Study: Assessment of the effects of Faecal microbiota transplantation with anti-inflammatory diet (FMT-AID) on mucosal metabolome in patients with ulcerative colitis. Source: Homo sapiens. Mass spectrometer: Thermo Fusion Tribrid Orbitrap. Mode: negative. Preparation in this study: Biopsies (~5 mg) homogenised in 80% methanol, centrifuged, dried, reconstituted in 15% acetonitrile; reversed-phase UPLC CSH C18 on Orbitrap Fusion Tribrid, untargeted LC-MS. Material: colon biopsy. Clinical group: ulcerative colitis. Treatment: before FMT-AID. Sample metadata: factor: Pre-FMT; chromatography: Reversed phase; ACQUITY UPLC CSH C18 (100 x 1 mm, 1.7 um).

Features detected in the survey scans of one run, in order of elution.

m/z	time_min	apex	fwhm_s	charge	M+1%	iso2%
231.0276	8.81	6.9e4	55	1	13	-
446.9060	8.81	3.6e4	52	-	-	-
195.0299	8.81	2.1e4	20	-	-	-
253.1447	8.81	1.3e4	16	-	-	-
260.9023	8.81	1.2e4	84	-	-	-
243.9470	8.81	1.2e4	59	-	-	-
307.9627	8.81	1.2e4	18	-	-	-
232.9319	8.81	1.1e4	107	-	-	-
152.0828	8.81	9.6e3	37	-	-	-
116.9145	8.81	7.3e3	44	-	-	-
398.8868	8.81	6.9e3	12	-	-	-
387.2390	8.84	2.9e4	9	-	-	-
265.1083	8.84	2.1e4	11	-	-	-
257.0490	8.84	2.0e4	80	-	-	-
257.1661	8.84	1.2e4	7	-	-	-
180.8996	8.84	1.0e4	53	-	-	-
237.0770	8.84	8.3e3	11	-	-	-
259.1553	8.84	7.7e3	11	-	-	-
213.1133	8.87	3.9e4	12	-	-	-
229.0442	8.87	2.8e4	16	-	-	-
298.9713	8.87	1.9e4	14	-	-	-
429.2133	8.87	1.0e4	7	-	-	-
271.1091	8.87	9.9e3	7	-	-	-
102.9486	8.87	9.9e3	55	-	-	-
362.8756	8.87	8.2e3	25	-	-	-
294.9861	8.90	9.4e4	12	-	-	-
248.9805	8.90	8.2e4	12	-	-	-
299.0412	8.90	5.1e4	32	-	-	-
299.0898	8.90	3.0e4	23	-	-	-
440.8891	8.90	2.4e4	55	-	-	-
345.2283	8.90	2.2e4	11	-	-	-
725.3555	8.90	2.1e4	7	-	-	-
299.0441	8.90	1.7e4	41	-	-	-
456.9879	8.90	1.0e4	32	-	-	-
496.9766	8.90	7.2e3	20	-	-	-
223.0977	8.93	6.4e4	9	-	-	-
541.2658	8.93	3.5e4	11	-	-	-
421.1870	8.93	3.4e4	7	-	-	-
409.2233	8.93	3.0e4	16	-	-	-
339.1815	8.93	2.9e4	7	-	-	-
239.1290	8.93	2.8e4	9	-	-	-
450.9710	8.93	1.0e4	18	-	-	-
176.9520	8.93	9.5e3	34	-	-	-
112.9723	8.93	8.7e3	52	-	-	-
398.9561	8.93	8.4e3	12	-	-	-
249.9640	8.93	7.5e3	30	-	-	-
255.0413	8.96	7.0e4	34	1	14	-
329.1906	8.96	3.8e4	7	-	-	-
90.9941	8.96	3.7e4	59	-	-	-
299.0231	8.96	3.6e4	37	-	-	-
298.9747	8.96	3.4e4	23	-	-	-
385.1871	8.96	3.2e4	7	-	-	-
240.0515	8.96	2.9e4	12	-	-	-
435.0061	8.96	2.6e4	32	-	-	-
470.2219	8.96	2.5e4	7	-	-	-
302.1975	8.96	2.0e4	12	-	-	-
299.0155	8.96	1.8e4	34	-	-	-
621.0515	8.96	1.5e4	21	-	-	-
257.1396	8.96	1.5e4	46	-	-	-
356.9899	8.96	1.5e4	32	-	-	-
389.0007	8.96	1.4e4	28	-	-	-
320.8865	8.96	1.1e4	60	-	-	-
518.9584	8.96	9.0e3	20	-	-	-
257.9191	8.96	8.9e3	52	-	-	-
299.0797	8.96	7.2e3	20	-	-	-
74.7582	8.96	6.9e3	23	-	-	-
159.1026	8.99	9.5e4	11	-	-	-
154.9904	8.99	4.9e4	7	-	-	-
300.0289	8.99	4.7e4	25	-	-	-
828.4522	8.99	3.7e4	7	-	-	-
384.0088	8.99	2.8e4	34	-	-	-
428.9891	8.99	2.7e4	28	-	-	-
237.0305	8.99	2.4e4	32	-	-	-
156.9875	8.99	1.9e4	7	-	-	-
74.7575	8.99	1.4e4	32	-	-	-
413.2184	8.99	1.3e4	11	-	-	-
300.9022	8.99	1.3e4	57	-	-	-
160.9767	8.99	1.2e4	153	-	-	-
446.9616	8.99	1.2e4	28	-	-	-
211.0513	8.99	1.0e4	23	-	-	-
300.0385	9.02	8.1e4	37	1	17	14
299.0393	9.02	3.8e4	18	-	-	-
166.0509	9.02	3.3e4	16	-	-	-
539.2501	9.02	3.2e4	12	-	-	-
287.1501	9.02	2.5e4	11	-	-	-
225.1133	9.02	2.4e4	18	-	-	-
132.0487	9.02	8.4e3	11	-	-	-
452.9646	9.02	6.8e3	14	-	-	-
136.0403	9.02	6.8e3	18	-	-	-
272.1869	9.05	1.2e5	7	-	-	-
395.1825	9.05	6.3e4	7	-	-	-
483.2349	9.05	6.3e4	7	-	-	-
353.1608	9.05	6.1e4	7	-	-	-
253.1084	9.05	5.5e4	9	-	-	-
91.0128	9.05	4.4e4	11	-	-	-
299.0870	9.05	3.5e4	11	-	-	-
209.0820	9.05	3.2e4	7	-	-	-
299.0468	9.05	1.6e4	28	-	-	-
372.0296	9.05	1.2e4	12	-	-	-
112.0515	9.05	1.0e4	109	-	-	-
269.0457	9.08	3.1e4	9	-	-	-
514.8935	9.08	1.8e4	50	-	-	-
197.0203	9.08	1.8e4	12	-	-	-
469.2457	9.08	1.8e4	7	-	-	-
143.0712	9.08	1.6e4	144	-	-	-
283.1553	9.08	1.5e4	14	-	-	-
130.9288	9.08	1.1e4	32	-	-	-
435.1995	9.08	1.1e4	23	-	-	-
525.2710	9.08	1.0e4	7	-	-	-
68.9955	9.08	9.7e3	59	-	-	-
159.9793	9.08	8.8e3	37	-	-	-
266.9193	9.08	8.1e3	23	-	-	-
310.9311	9.11	1.3e5	59	-	-	-
179.0713	9.11	6.3e4	9	-	-	-
140.9860	9.11	5.9e4	220	-	-	-
404.2655	9.11	3.2e4	7	-	-	-
246.0750	9.11	2.7e4	85	-	-	-
261.0882	9.11	2.3e4	14	-	-	-
223.1340	9.11	2.1e4	11	-	-	-
104.9537	9.11	2.0e4	60	-	-	-
417.2132	9.11	2.0e4	7	-	-	-
326.9035	9.11	1.9e4	55	-	-	-
213.0153	9.11	1.8e4	53	-	-	-
281.1760	9.11	1.4e4	7	-	-	-
390.8744	9.11	1.4e4	46	-	-	-
365.1971	9.11	1.2e4	18	-	-	-
287.6120	9.11	1.1e4	59	-	-	-
368.8897	9.11	1.0e4	43	-	-	-
184.0615	9.11	8.4e3	25	-	-	-
207.9676	9.11	8.1e3	16	-	-	-
169.0869	9.14	9.9e4	16	-	-	-
316.9480	9.14	8.3e4	53	-	-	-
325.1659	9.14	7.9e4	11	1	24	-
102.9566	9.14	5.9e4	59	-	-	-
260.9164	9.14	4.0e4	57	-	-	-
316.2130	9.14	3.7e4	9	-	-	-
328.9039	9.14	3.1e4	57	-	-	-
235.0977	9.14	2.2e4	9	-	-	-
396.8912	9.14	2.1e4	41	-	-	-
475.1977	9.14	2.1e4	7	-	-	-
299.9192	9.14	1.8e4	53	-	-	-
387.2390	9.14	1.6e4	7	-	-	-
353.2001	9.14	1.5e4	21	-	-	-
429.1953	9.14	1.4e4	44	-	-	-
330.8993	9.14	1.3e4	46	-	-	-
183.1026	9.14	1.3e4	27	-	-	-
84.9905	9.14	1.2e4	237	-	-	-
458.8618	9.14	1.1e4	48	-	-	-
145.9416	9.14	1.0e4	62	-	-	-
205.0871	9.14	1.0e4	52	-	-	-
224.0565	9.14	9.8e3	7	-	-	-
297.2437	9.14	9.0e3	32	-	-	-
520.9106	9.14	8.8e3	37	-	-	-
582.8810	9.14	8.5e3	36	-	-	-
155.0016	9.14	8.4e3	11	-	-	-
431.1713	9.16	8.5e4	5	-	-	-
378.9185	9.16	8.3e4	53	-	-	-
193.9917	9.16	6.6e4	73	-	-	-
230.9970	9.16	5.4e4	112	-	-	-
173.1182	9.16	4.7e4	11	-	-	-
362.1723	9.16	4.6e4	7	-	-	-
304.0464	9.16	4.1e4	59	-	-	-
384.9355	9.16	4.0e4	48	-	-	-
258.9160	9.16	2.7e4	57	-	-	-
375.2754	9.16	2.4e4	30	-	-	-
289.0695	9.16	2.4e4	7	-	-	-
452.9230	9.16	2.0e4	46	-	-	-
238.9318	9.16	1.9e4	52	-	-	-
262.9119	9.16	1.8e4	57	-	-	-
306.9191	9.16	1.7e4	43	-	-	-
267.0876	9.16	1.7e4	62	-	-	-
255.0729	9.16	1.5e4	9	-	-	-
203.1289	9.16	1.4e4	28	-	-	-
394.8910	9.16	1.4e4	50	-	-	-
261.1498	9.16	1.3e4	11	-	-	-
148.9389	9.16	1.2e4	64	-	-	-
117.9248	9.16	1.1e4	73	-	-	-
112.9726	9.16	8.4e3	11	-	-	-
429.2131	9.19	7.8e4	7	-	-	-
237.1135	9.19	6.9e4	7	-	-	-
241.1447	9.19	5.5e4	11	-	-	-
225.1497	9.19	4.3e4	9	-	-	-
419.1844	9.19	3.2e4	7	-	-	-
625.2617	9.19	2.6e4	12	-	-	-
413.2547	9.19	2.4e4	18	-	-	-
185.1183	9.19	2.4e4	21	-	-	-
199.1339	9.19	2.4e4	9	-	-	-
291.1603	9.19	2.0e4	9	-	-	-
383.2077	9.19	2.0e4	12	-	-	-
102.9333	9.19	1.8e4	101	-	-	-
188.9331	9.19	6.8e3	14	-	-	-
289.1059	9.22	8.5e4	7	-	-	-
357.0933	9.22	6.1e4	7	-	-	-
415.2703	9.22	3.6e4	7	-	-	-
427.2164	9.22	1.2e4	37	-	-	-
88.0403	9.22	1.1e4	254	-	-	-
238.0776	9.22	9.5e3	39	-	-	-
367.1586	9.22	9.4e3	43	-	-	-
227.1290	9.25	5.9e4	13	-	-	-
378.1511	9.25	5.9e4	7	-	-	-
